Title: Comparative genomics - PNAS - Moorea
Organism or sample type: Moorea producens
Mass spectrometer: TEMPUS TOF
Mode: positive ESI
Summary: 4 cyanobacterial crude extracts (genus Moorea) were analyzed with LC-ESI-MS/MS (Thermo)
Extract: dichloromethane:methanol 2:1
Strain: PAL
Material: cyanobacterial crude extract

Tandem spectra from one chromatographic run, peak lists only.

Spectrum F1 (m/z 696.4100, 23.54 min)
481.137/7; 482.183/10; 483.184/27; 484.176/6; 577.258/8; 578.240/41; 579.250/11; 595.142/21
596.160/100; 597.133/28

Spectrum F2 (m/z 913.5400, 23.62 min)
657.268/30; 658.234/14; 659.366/100; 660.297/34; 751.529/7

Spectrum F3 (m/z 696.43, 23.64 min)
482.235/10; 483.186/12; 484.190/10; 578.246/30; 579.258/13; 595.269/19; 596.142/100; 597.149/42
623.217/7; 624.095/7

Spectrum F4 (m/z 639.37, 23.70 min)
521.236/11; 547.335/4; 565.232/27; 579.170/5; 580.144/33; 607.178/100; 620.991/3

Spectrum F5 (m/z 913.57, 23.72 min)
657.244/30; 658.259/8; 659.319/100; 660.397/22; 751.390/6; 752.410/4; 828.701/6; 884.735/3

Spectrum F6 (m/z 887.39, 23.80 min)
647.330/4; 707.221/21; 708.215/3; 735.082/4; 766.364/5; 767.262/68; 768.309/7; 827.240/100
828.244/30

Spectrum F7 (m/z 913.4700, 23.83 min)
495.295/3; 545.113/2; 586.722/3; 657.344/32; 658.251/9; 659.304/100; 660.322/26; 751.559/4
752.599/3; 827.104/3

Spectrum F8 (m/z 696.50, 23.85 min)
481.188/9; 483.220/34; 484.221/20; 578.222/27; 579.168/24; 595.167/10; 596.181/71; 597.149/100
598.245/15; 624.386/13

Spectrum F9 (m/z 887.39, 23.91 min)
675.381/5; 707.262/21; 708.366/5; 767.277/61; 768.316/10; 802.305/2; 827.237/100; 828.242/19

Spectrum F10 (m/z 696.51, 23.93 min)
288.098/4; 482.072/6; 483.448/16; 484.230/10; 578.351/9; 579.253/32; 596.301/44; 597.217/100
598.159/9; 624.182/7

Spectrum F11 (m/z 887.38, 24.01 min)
675.173/2; 707.232/31; 708.369/2; 767.276/60; 768.352/17; 779.327/2; 827.225/100; 828.209/19

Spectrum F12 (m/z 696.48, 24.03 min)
482.133/9; 483.039/19; 484.178/20; 577.303/18; 578.284/47; 579.198/24; 595.062/18; 596.099/100
597.156/75; 624.293/8

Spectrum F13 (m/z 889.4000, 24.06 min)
708.291/9; 709.201/4; 713.211/4; 736.254/4; 767.188/13; 768.232/55; 769.212/10; 828.250/100
829.232/28; 830.293/14

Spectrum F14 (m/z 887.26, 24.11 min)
609.111/2; 647.238/6; 675.110/3; 707.290/18; 766.285/4; 767.290/58; 826.276/3; 827.193/100
828.237/8

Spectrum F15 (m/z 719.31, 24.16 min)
370.915/5; 410.935/7; 599.981/9; 631.876/6; 643.197/6; 673.031/9; 674.129/16; 687.169/100
688.175/18; 691.939/6

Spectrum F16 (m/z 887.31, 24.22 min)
607.321/2; 707.271/22; 708.358/5; 766.630/3; 767.294/54; 768.371/2; 826.292/6; 827.174/100
828.305/18

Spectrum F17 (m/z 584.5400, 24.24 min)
194.177/55; 285.900/32; 341.215/33; 425.967/33; 457.064/46; 474.360/64; 483.096/32; 492.168/100
492.965/75; 570.427/39

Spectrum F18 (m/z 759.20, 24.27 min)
543.303/7; 583.246/6; 641.301/18; 642.976/7; 684.266/6; 698.833/7; 700.217/100; 727.188/95
728.063/12; 731.296/28

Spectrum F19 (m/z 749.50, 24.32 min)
473.188/2; 495.212/100; 689.135/5

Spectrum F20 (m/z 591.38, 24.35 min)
476.419/3; 485.268/16; 504.405/8; 515.369/13; 516.469/4; 531.264/100; 532.213/13; 541.164/8
559.156/37; 560.145/7

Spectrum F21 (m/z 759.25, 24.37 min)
544.084/11; 555.699/4; 643.152/19; 700.304/100; 710.704/15; 726.956/30; 731.532/9

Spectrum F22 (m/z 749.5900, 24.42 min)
494.664/2; 495.274/100; 496.289/7

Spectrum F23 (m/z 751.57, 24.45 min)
473.364/5; 495.279/53; 496.265/100; 497.210/7; 562.156/5; 749.618/5

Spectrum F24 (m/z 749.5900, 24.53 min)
495.249/100; 496.232/8

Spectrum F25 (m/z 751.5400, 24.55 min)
495.289/72; 496.288/100; 553.357/7; 653.672/7

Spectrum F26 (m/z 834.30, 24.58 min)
574.120/11; 675.532/14; 730.397/3; 734.257/11; 749.386/100; 753.487/7; 770.690/7

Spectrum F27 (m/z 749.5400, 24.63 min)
495.217/100; 496.259/5; 731.516/2

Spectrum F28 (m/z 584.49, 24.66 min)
195.008/11; 352.039/16; 404.228/10; 438.120/13; 490.988/18; 492.048/23; 504.236/100; 528.564/9
566.373/10; 569.301/9

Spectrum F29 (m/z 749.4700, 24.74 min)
311.028/2; 473.370/3; 495.231/100; 496.135/4

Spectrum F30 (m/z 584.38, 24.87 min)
220.803/25; 313.337/22; 325.083/15; 371.228/23; 416.708/18; 491.527/41; 492.157/100; 504.181/30
542.904/19; 567.560/16

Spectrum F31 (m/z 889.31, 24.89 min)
532.166/5; 648.199/4; 708.182/16; 709.375/4; 767.363/8; 768.249/40; 769.288/18; 770.206/5
828.227/100; 829.302/42

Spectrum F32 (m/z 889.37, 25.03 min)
592.289/3; 707.288/4; 708.242/30; 709.192/9; 724.321/4; 767.067/5; 768.282/58; 769.148/16
828.226/100; 829.290/44

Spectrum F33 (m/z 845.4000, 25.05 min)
469.095/18; 648.642/9; 681.325/14; 724.298/9; 725.168/60; 726.102/18; 760.227/10; 767.535/16
785.278/100; 808.337/8

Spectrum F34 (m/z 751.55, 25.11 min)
405.023/5; 495.273/39; 496.215/100; 540.310/9; 653.270/17; 706.248/8

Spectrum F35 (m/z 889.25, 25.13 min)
591.934/4; 708.235/45; 709.348/8; 749.635/5; 766.997/6; 768.259/61; 769.285/10; 828.157/100
829.192/43; 830.266/4

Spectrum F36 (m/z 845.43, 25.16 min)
350.903/8; 615.077/6; 664.998/16; 666.609/5; 723.991/10; 725.230/57; 726.210/6; 784.151/8
785.242/100; 786.201/10

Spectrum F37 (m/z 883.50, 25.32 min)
605.067/3; 629.278/48; 630.354/12; 640.502/2; 657.349/89; 658.349/33; 696.925/3; 721.302/2
883.490/100

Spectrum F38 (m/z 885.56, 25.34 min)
629.378/28; 631.426/19; 632.126/31; 658.367/100; 659.422/61; 665.407/19; 721.596/24; 765.312/43
825.175/70; 826.145/26

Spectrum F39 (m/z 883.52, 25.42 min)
492.489/6; 629.356/38; 630.222/18; 657.293/100; 658.518/16; 788.315/4; 826.406/8; 865.719/2

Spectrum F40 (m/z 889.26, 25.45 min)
592.144/6; 676.227/8; 707.227/6; 708.322/27; 709.217/10; 768.313/43; 769.289/24; 827.156/7
828.251/100; 829.272/33

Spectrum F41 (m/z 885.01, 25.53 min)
473.757/13; 517.119/20; 560.326/12; 607.425/15; 658.242/14; 682.021/12; 762.288/10; 765.160/80
825.207/100; 883.465/8

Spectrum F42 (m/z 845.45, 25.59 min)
633.228/22; 665.205/24; 669.038/9; 681.165/9; 703.159/11; 725.261/30; 726.208/14; 783.213/9
785.302/100; 786.307/18

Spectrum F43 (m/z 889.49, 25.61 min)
591.955/10; 707.153/10; 708.175/34; 767.804/33; 768.428/64; 769.260/30; 827.506/15; 828.320/100
829.249/47; 830.608/7

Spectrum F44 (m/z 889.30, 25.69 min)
591.922/4; 593.119/5; 647.912/7; 708.189/28; 709.171/5; 768.260/61; 769.261/13; 828.233/100
829.315/29; 871.068/4

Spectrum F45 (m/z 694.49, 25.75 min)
480.325/5; 482.234/30; 483.229/3; 577.223/37; 578.217/8; 595.179/100; 596.179/21; 622.281/5

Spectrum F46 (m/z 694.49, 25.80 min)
480.342/5; 482.185/31; 483.223/6; 577.194/38; 578.234/11; 595.172/100; 596.208/22; 622.278/8

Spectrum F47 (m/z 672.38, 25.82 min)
430.912/2; 445.075/43; 460.073/7; 530.098/4; 555.070/57; 573.106/100

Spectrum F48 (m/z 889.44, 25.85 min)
591.666/8; 706.975/7; 708.289/27; 709.437/8; 768.217/77; 769.224/21; 827.297/8; 828.265/100
829.270/29; 830.273/11

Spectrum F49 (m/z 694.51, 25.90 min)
480.219/4; 482.214/29; 483.190/3; 577.226/33; 578.181/6; 595.169/100; 596.217/23; 622.224/8

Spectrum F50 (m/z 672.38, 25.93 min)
441.885/8; 444.954/35; 555.061/64; 572.486/4; 573.125/100; 653.571/3

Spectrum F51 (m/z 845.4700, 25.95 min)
331.979/10; 634.478/8; 657.182/9; 665.304/8; 690.268/7; 725.190/32; 726.434/37; 757.712/7
785.179/100; 786.188/49

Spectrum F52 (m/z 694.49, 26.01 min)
480.272/5; 482.175/30; 483.274/4; 577.234/43; 578.259/10; 594.536/3; 595.182/100; 596.162/24
622.285/8

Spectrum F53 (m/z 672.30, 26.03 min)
331.944/2; 345.974/3; 445.063/37; 555.071/39; 573.084/100; 642.238/4; 643.366/3

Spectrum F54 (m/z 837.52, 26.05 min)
346.871/7; 364.864/10; 493.355/5; 553.325/7; 755.477/5; 756.713/8; 777.380/100; 778.439/17
791.484/5
